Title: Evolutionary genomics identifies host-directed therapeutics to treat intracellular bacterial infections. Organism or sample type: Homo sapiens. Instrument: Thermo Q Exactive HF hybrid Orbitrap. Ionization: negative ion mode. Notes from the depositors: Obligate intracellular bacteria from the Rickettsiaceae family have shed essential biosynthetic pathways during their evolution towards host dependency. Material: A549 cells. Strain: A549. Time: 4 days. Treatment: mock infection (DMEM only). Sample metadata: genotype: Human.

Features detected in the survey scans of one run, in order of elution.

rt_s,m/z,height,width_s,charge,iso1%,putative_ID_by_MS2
230,117.019,1.6e8,4,1,5,C4H5O4-
230,89.040,1.8e6,4,-,-,
231,118.023,7.7e6,3,-,-,
231,119.023,1.5e6,11,1,5,
231,116.995,2.7e6,1,1,4,
231,257.028,2.4e6,12,-,-,
231,277.861,1.9e6,12,-,-,
231,279.858,1.8e6,12,1,6,
232,99.009,3.0e6,11,1,5,C4H3O3-
232,116.996,2.8e6,2,1,4,
233,117.043,2.6e6,6,-,-,
234,73.029,3.3e6,7,1,3,
235,91.004,1.2e7,5,-,-,
237,89.024,5.4e7,3,-,-,
237,160.842,1.5e6,34,1,5,
237,116.997,1.7e6,2,-,-,
239,89.024,4.6e7,1,-,-,
240,89.024,5.0e7,2,-,-,
240,91.004,1.2e7,5,-,-,
242,89.024,4.4e7,3,1,3,
244,89.024,4.2e7,2,-,-,
244,89.024,3.8e7,2,-,-,
244,78.919,1.7e6,3,-,-,
245,197.057,2.3e6,13,-,-,C8H9N2O4-
248,78.919,2.6e6,3,-,-,
248,310.971,1.5e6,10,1,10,
249,117.019,7.0e6,6,-,-,C4H5O4-
251,80.917,3.7e6,8,-,-,
252,89.024,2.3e7,6,-,-,
253,91.004,1.3e7,3,-,-,
253,78.919,3.1e6,5,-,-,
256,241.758,1.5e6,23,-,-,
257,78.919,3.8e6,3,-,-,
257,91.004,1.2e7,3,-,-,
258,91.004,1.1e7,3,-,-,
260,80.917,4.9e6,2,-,-,
262,78.919,5.4e6,2,-,-,
262,285.708,1.5e6,17,-,-,
263,78.919,6.3e6,3,-,-,
264,80.917,8.2e6,9,-,-,
265,331.655,1.5e6,8,-,-,
265,91.004,1.2e7,6,-,-,
265,78.919,6.9e6,2,-,-,
265,294.688,1.7e6,7,1,3,
265,250.739,1.4e6,15,1,3,
266,78.919,6.5e6,3,-,-,
267,78.919,4.2e6,3,-,-,
268,91.004,1.2e7,5,-,-,
268,89.024,1.1e7,5,-,-,
272,89.024,9.2e6,6,-,-,
273,91.004,1.2e7,7,-,-,
274,91.004,1.0e7,2,-,-,
277,89.024,7.6e6,7,-,-,
277,171.066,5.9e6,7,1,9,C8H11O4-
277,174.023,2.2e6,12,1,7,C6H8NO3S-
277,130.051,2.0e6,2,-,-,
279,91.004,1.2e7,5,-,-,
279,61.988,1.5e6,12,-,-,
279,197.808,1.4e6,12,-,-,
280,190.928,1.7e6,131,-,-,
283,91.004,9.4e6,3,-,-,
283,89.025,5.1e6,2,-,-,
283,130.051,8.1e6,5,1,5,
283,135.031,3.5e6,2,-,-,C5H3N4O-
286,112.986,4.5e6,3,-,-,
288,135.031,2.0e7,3,-,-,C5H3N4O-
289,112.986,4.4e6,2,-,-,
290,134.047,1.8e6,4,-,-,
291,135.031,2.3e7,4,-,-,C5H3N4O-
291,302.066,1.8e6,17,1,12,
291,112.986,4.1e6,2,-,-,
293,91.004,1.4e7,17,-,-,
293,112.986,4.6e6,3,-,-,
293,279.039,9.5e6,18,-,-,
294,135.031,2.5e7,3,-,-,C5H3N4O-
295,306.058,4.2e6,19,1,11,
295,134.047,1.8e6,5,-,-,
296,135.031,2.7e7,2,1,6,C5H3N4O-
297,243.062,1.9e7,14,1,10,
297,89.024,4.7e6,11,-,-,
297,281.036,2.9e6,18,1,10,
297,357.055,2.5e6,18,-,-,
297,134.047,2.2e6,2,-,-,
297,289.068,1.8e7,14,1,10,
298,112.986,4.2e6,16,-,-,
298,87.009,1.6e6,2,-,-,
298,312.095,1.8e7,15,1,11,
300,87.009,3.0e6,2,-,-,
301,87.009,3.3e6,2,-,-,
301,331.079,4.0e6,7,1,14,C12H15N2O9-
305,87.009,7.3e6,6,-,-,
306,91.004,1.2e7,7,-,-,
306,89.025,3.3e6,2,-,-,
309,87.009,9.7e6,4,-,-,
311,91.004,1.2e7,1,-,-,
311,89.024,3.8e6,8,-,-,
311,194.103,9.0e6,6,1,7,
311,236.114,1.5e6,6,1,10,C9H18NO6-
312,91.004,1.2e7,7,-,-,
312,87.009,1.2e7,2,-,-,
